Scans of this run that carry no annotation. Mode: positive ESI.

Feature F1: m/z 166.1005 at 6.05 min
strong (>30%): 124.088
medium (5-30%): 84.961 102.977 109.001 123.093 125.948 126.077 143.996 149.064 149.918 154.028

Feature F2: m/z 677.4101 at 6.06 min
strong (>30%): 337.104 365.137 366.143 677.414
medium (5-30%): 338.111 365.095 367.137 538.509
weak (<5%): 131.071 168.037 188.093 199.168 211.147 213.084 230.879 239.000 266.284 267.057 294.010 303.058 304.185 306.960 335.171 364.210 365.035 396.239 447.651 465.926 471.941 537.490 539.517 573.520 586.925 603.746 623.026 674.415

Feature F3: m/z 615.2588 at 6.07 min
strong (>30%): 337.106
medium (5-30%): 103.042 166.079 287.957 301.150 312.939 338.106 418.888
weak (<5%): 97.065 113.058 124.922 129.044 159.120 183.955 186.992 207.951 245.929 246.923 249.987 251.118 267.932 269.909 274.929 290.927 299.187 307.951 343.192 424.853 449.862 496.523 496.900 502.143 511.891 558.025 571.113 590.545

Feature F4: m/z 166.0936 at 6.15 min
strong (>30%): 124.087
medium (5-30%): 83.063 84.965 87.045 102.970 120.077 125.988 126.074 143.997 146.963

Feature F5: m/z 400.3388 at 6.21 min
strong (>30%): 85.028 400.342
medium (5-30%): 85.065 87.090 117.958 144.098 151.986 158.965 178.988 179.003 239.219 251.130 255.078 256.942 261.080 277.021 282.279 283.269 296.303 299.158 316.033 316.866 329.126 341.260 357.003 367.000 377.012 378.001 380.288 381.249 387.011 398.301

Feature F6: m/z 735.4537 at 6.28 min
strong (>30%): 184.072 735.452
medium (5-30%): 104.105 105.110 162.108 188.998 192.183 221.138 241.113 246.740 261.160 282.823 283.053 337.011 345.237 419.174 421.991 424.060 447.017 458.948 460.214 460.260 506.615 575.016 681.020 681.429 689.467 731.500 733.528
weak (<5%): 186.077 235.134 321.149 431.297 459.253 581.028 732.545

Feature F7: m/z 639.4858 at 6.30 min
strong (>30%): 337.104 339.221 357.229 375.239 639.487
medium (5-30%): 321.208 338.113 340.224 358.236 359.228 376.249 460.249
weak (<5%): 100.111 137.098 161.126 166.079 223.065 224.104 251.170 255.936 278.216 299.140 321.367 323.146 328.210 329.161 342.191 345.231 351.682 366.338 369.167 373.025 382.255 400.252 491.813 605.321

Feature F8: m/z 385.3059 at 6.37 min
strong (>30%): 80.941 81.064 95.086 100.113 107.085 129.094 135.119 139.074 143.102 145.102 163.149 166.963 169.119 187.114 187.879 198.129 207.050 213.059 215.099 223.093 285.040 285.175 287.095 299.189 303.197 311.125 323.233 323.259 326.241 339.216 340.224 345.224 352.206 357.232 359.195 383.222

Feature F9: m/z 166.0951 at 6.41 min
strong (>30%): 124.086 166.097
medium (5-30%): 84.960 120.080 125.096 143.997 148.020 148.086 150.091 162.004
weak (<5%): 123.938 125.069 141.880 148.048

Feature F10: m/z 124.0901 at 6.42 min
strong (>30%): 124.086
medium (5-30%): 107.061
weak (<5%): 84.045 84.960 107.920

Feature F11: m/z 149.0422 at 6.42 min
strong (>30%): 105.033
medium (5-30%): 81.067 106.036 111.078

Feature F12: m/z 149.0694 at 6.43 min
strong (>30%): 105.033
medium (5-30%): 88.952

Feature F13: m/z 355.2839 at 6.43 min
strong (>30%): 355.282
medium (5-30%): 75.027 90.976 97.103 105.071 107.033 135.004 137.132 148.086 170.956 176.132 184.074 185.233 189.086 231.128 233.074 253.118 297.125 301.152 309.024 313.291 320.870 327.172 331.308 333.293 333.889 335.151 339.190 352.065 353.116

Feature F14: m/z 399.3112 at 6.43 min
strong (>30%): 85.028 341.278 397.285 399.310
medium (5-30%): 111.004 115.964 116.975 120.982 123.004 133.968 152.991 179.002 190.967 197.010 203.048 204.941 233.047 263.821 264.057 264.130 282.951 291.103 319.038 337.122 339.108 339.249 348.801 351.326 356.873 356.988 372.977 377.997 383.148 391.025

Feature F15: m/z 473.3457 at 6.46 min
strong (>30%): 473.350
medium (5-30%): 203.104 220.919 263.085 270.867 311.071 313.067 355.181 369.231 396.975 460.282 471.236 471.313
weak (<5%): 122.087 271.258 405.253 415.804 425.083

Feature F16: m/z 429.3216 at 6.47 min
strong (>30%): 429.318
medium (5-30%): 85.027 123.114 130.051 139.111 175.026 325.097 337.212 376.069 426.370 427.363
weak (<5%): 133.081 149.057 151.075 152.155 177.152 181.062 194.947 201.058 226.950 233.055 287.941 296.046 301.954 333.139 335.038 336.121 373.152 374.183 384.857 403.229 403.850

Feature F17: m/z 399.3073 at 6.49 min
strong (>30%): 85.029 399.311
medium (5-30%): 103.045 124.082 197.005 218.799 270.960 350.979 397.320
weak (<5%): 141.088 144.096 163.918 172.987 207.986 215.175 240.218 253.106 276.066 296.273 297.009 308.166 318.985 325.983 339.225 340.022 341.278 345.174 379.268 382.275 392.333 397.206 397.285

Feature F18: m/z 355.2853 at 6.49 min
strong (>30%): 355.281
medium (5-30%): 101.069 214.273 233.139 274.038 331.308 345.208
weak (<5%): 125.134 141.091 165.078 177.019 220.935 239.006 239.132 263.116 300.973 314.900 327.166 332.302 333.307 337.097 339.254 353.329

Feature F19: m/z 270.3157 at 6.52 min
strong (>30%): 270.317
medium (5-30%): 85.100 86.974 99.043 113.060 119.072 125.034 125.093 191.096 211.040 230.138 231.058 233.111 238.987 247.065 265.104
weak (<5%): 80.950

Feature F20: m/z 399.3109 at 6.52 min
strong (>30%): 399.311
medium (5-30%): 85.027 341.270 358.863 397.291
weak (<5%): 89.061 113.130 125.023 137.130 171.017 208.964 224.936 239.178 239.227 260.821 295.032 296.177 314.963 325.336 337.096 339.105 339.241 340.179 353.068 357.209 377.003 380.719 382.329 397.252

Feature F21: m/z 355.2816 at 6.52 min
strong (>30%): 355.280
medium (5-30%): 84.082 135.000 141.092 142.003 157.052 170.083 177.012 195.121 210.135 215.108 233.073 247.176 267.119 327.197 332.301 340.093
weak (<5%): 184.978 221.112 226.951 229.063 237.112 239.013 266.860 272.154 279.126 295.225 311.185 331.295 353.188

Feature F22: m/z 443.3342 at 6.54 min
strong (>30%): 443.338
medium (5-30%): 85.026 95.086 121.991 128.954 162.964 171.122 195.035 219.050 247.204 252.830 259.041 277.973 287.114 292.904 298.250 304.943 337.101 344.242 345.173 355.223 384.203 395.307 423.300 424.299 441.268
weak (<5%): 101.069 181.078 241.070 264.902 340.221 375.150

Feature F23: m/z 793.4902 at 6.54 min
strong (>30%): 793.498
medium (5-30%): 87.042 126.058 169.069 184.070 194.937 204.132 232.062 233.179 237.049 238.246 239.927 257.243 337.097 342.019 355.849 369.340 380.980 395.149 465.248 474.191 482.257 515.317 525.848 583.254 583.880 618.229 691.327 691.465 702.504 709.414 717.404 747.519 789.542 790.262 790.558

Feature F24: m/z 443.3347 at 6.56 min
strong (>30%): 443.334
medium (5-30%): 147.015 228.014 354.114 441.373
weak (<5%): 129.852 130.152 148.005 149.092 154.095 158.088 169.072 227.969 229.069 243.152 251.158 256.056 264.952 279.133 306.943 315.089 358.007 382.327 387.043 391.004 394.984 399.288 407.067 423.061 440.842 441.156 441.320

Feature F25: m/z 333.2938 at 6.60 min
strong (>30%): 149.059
medium (5-30%): 91.052 105.034 149.020 150.063 151.095 312.039
weak (<5%): 90.063 134.090 151.067 179.017 194.127 240.267 241.268 256.858 270.289 277.114 282.084 315.120 331.183 331.210

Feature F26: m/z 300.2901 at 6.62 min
strong (>30%): 300.292
medium (5-30%): 83.088 95.078 142.061 154.050 173.061 211.163 214.009 240.184 244.928 250.060 255.098 255.126 261.120 267.231 282.268 283.237 298.221
weak (<5%): 81.069 106.034 138.135 151.144 214.151 239.237

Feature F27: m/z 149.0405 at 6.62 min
strong (>30%): 105.034
medium (5-30%): 80.950 90.901 130.960

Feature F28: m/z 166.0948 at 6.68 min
strong (>30%): 124.086 166.097
medium (5-30%): 125.089 125.982 143.998
weak (<5%): 80.950 84.959 107.014 121.079 125.069 161.999

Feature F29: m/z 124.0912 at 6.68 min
strong (>30%): 83.061 97.079

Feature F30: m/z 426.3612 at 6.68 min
strong (>30%): 85.029 426.358
medium (5-30%): 81.071 88.868 109.067 135.082 152.068 162.031 163.071 175.042 176.154 177.056 237.138 307.258 311.294 331.104 366.142 367.281 381.263 385.274 407.059 424.305
weak (<5%): 200.124 414.098 424.509

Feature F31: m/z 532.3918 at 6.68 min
strong (>30%): 337.118 337.204 532.396
medium (5-30%): 79.055 80.943 138.979 164.007 216.923 259.172 261.177 324.861 326.065 337.089 341.220 344.952 349.954 391.212 393.223 418.396 425.262 440.764 455.938 469.969 495.221

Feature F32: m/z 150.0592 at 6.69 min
strong (>30%): 105.035 106.036 134.076 150.063
medium (5-30%): 93.957 107.052

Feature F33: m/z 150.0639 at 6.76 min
strong (>30%): 105.033 150.061
medium (5-30%): 77.040 109.062 110.060

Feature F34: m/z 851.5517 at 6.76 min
strong (>30%): 87.043 104.104 130.031 140.959 157.098 190.066 220.070 224.211 226.121 283.264 299.142 315.035 370.894 377.145 394.200 437.214 443.229 450.001 487.079 496.257 512.913 556.265 595.875 632.179 664.891 682.795 709.007 710.273 750.058 781.138 805.559 806.549 810.269 821.913 849.582 850.040

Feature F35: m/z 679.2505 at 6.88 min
strong (>30%): 337.107 365.134
medium (5-30%): 338.112 366.144 375.223 537.489 538.489 539.511
weak (<5%): 204.095 218.033 220.995 239.252 252.278 268.266 305.206 312.290 333.285 336.197 338.077 339.104 361.926 364.971 367.407 383.152 383.237 403.038 419.934 475.354 493.241 520.539 538.522 539.753 540.425 556.830 607.403 677.413

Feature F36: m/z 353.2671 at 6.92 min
strong (>30%): 353.265
medium (5-30%): 349.321
weak (<5%): 82.918 90.032 90.042 90.976 99.045 112.029 121.098 124.093 139.148 171.047 198.998 233.068 239.205 253.292 255.014 287.202 295.141 301.256 311.268 313.940 315.054 331.306 338.207 338.352 342.020 351.087 351.151 351.180 351.211 351.267 351.766

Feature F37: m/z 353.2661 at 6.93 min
strong (>30%): 353.266
weak (<5%): 80.950 84.075 89.041 112.030 117.076 135.044 193.108 208.078 209.196 215.950 227.040 228.941 230.143 231.146 233.139 235.080 263.233 265.248 290.233 311.218 312.749 314.203 328.930 331.217 331.300 332.213 335.801 338.347 343.776 345.213 349.327 350.759 351.170 351.225 351.255

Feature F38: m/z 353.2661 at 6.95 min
strong (>30%): 353.266
medium (5-30%): 147.088 351.213
weak (<5%): 77.004 95.007 99.045 131.092 136.034 159.084 164.078 179.109 183.183 184.064 186.920 191.182 209.081 230.136 240.242 268.256 279.096 290.911 297.069 312.146 313.291 331.295 332.305 333.412 334.114 336.198 337.284 338.333 350.243 350.753 351.121 351.168

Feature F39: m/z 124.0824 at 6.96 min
strong (>30%): 83.061 84.962 107.059 113.965 116.973

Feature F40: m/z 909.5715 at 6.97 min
strong (>30%): 909.576
medium (5-30%): 87.045 133.105 153.004 171.064 227.125 261.927 274.907 312.784 337.098 337.973 464.288 474.303 505.231 552.334 574.993 582.921 593.057 657.341 692.959 748.514 772.237 774.973 793.485 799.580 805.069 853.572 863.570 864.562 866.365 905.636 907.513
weak (<5%): 287.998 355.826 771.928 785.485

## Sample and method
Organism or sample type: Homo sapiens
Instrument: impact
Preparation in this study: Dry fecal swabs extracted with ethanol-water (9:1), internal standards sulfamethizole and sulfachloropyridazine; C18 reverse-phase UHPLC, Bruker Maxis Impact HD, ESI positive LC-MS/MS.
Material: feces
Extract: ethanol-water (9:1)
Clinical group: healthy
Method: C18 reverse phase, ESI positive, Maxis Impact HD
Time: day 2
Project: Malawi Legume Study
